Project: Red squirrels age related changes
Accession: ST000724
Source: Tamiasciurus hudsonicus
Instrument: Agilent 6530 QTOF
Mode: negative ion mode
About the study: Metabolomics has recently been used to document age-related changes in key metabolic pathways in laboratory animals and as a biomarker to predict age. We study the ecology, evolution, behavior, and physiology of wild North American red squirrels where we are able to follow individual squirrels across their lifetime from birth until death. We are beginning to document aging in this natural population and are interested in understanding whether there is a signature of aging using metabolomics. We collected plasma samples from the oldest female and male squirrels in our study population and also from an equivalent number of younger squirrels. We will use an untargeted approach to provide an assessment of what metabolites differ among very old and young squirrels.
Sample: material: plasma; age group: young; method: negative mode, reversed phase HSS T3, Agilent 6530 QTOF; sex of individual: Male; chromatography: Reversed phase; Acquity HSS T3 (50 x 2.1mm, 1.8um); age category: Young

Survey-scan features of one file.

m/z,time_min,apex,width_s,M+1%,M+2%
287.040,0.96,1.6e3,4,-,-
441.081,0.96,1.6e3,4,-,-
159.029,0.97,6.0e3,5,-,-
163.061,0.97,5.8e3,5,10,-
383.122,0.97,4.2e3,5,22,-
300.019,0.97,3.6e3,4,-,-
404.097,0.97,2.6e3,7,-,-
412.034,0.97,1.9e3,5,-,-
226.064,0.97,1.7e3,12,-,-
316.102,0.97,1.7e3,3,-,-
342.974,0.97,1.5e3,8,-,-
243.967,0.97,1.3e3,5,-,-
333.094,0.98,7.8e3,9,15,-
171.012,0.98,5.8e3,6,-,-
292.081,0.98,4.9e3,11,-,-
263.034,0.98,2.5e3,5,-,-
396.044,0.98,1.6e3,8,-,-
233.030,0.98,1.5e3,10,-,-
174.040,0.99,7.1e3,5,-,-
91.029,0.99,6.1e3,5,-,-
323.005,0.99,2.0e3,7,-,-
223.081,0.99,1.7e3,3,-,-
360.063,0.99,1.4e3,12,-,-
176.051,0.99,1.4e3,4,-,-
160.061,1.00,5.6e3,11,-,-
148.043,1.00,4.9e3,7,-,-
320.995,1.00,3.7e3,4,-,-
229.082,1.00,3.4e3,5,-,-
412.041,1.00,1.5e3,3,-,-
232.973,1.00,1.5e3,9,-,-
136.993,1.01,6.7e3,3,-,-
227.019,1.01,4.2e3,3,-,-
71.014,1.01,2.6e3,4,-,-
328.965,1.01,1.9e3,2,-,-
335.049,1.01,4.5e3,5,-,-
247.032,1.01,3.9e3,5,-,-
286.970,1.01,3.8e3,4,-,-
264.989,1.02,6.2e3,5,-,-
62.992,1.02,2.8e3,4,-,-
359.056,1.02,2.1e3,9,-,-
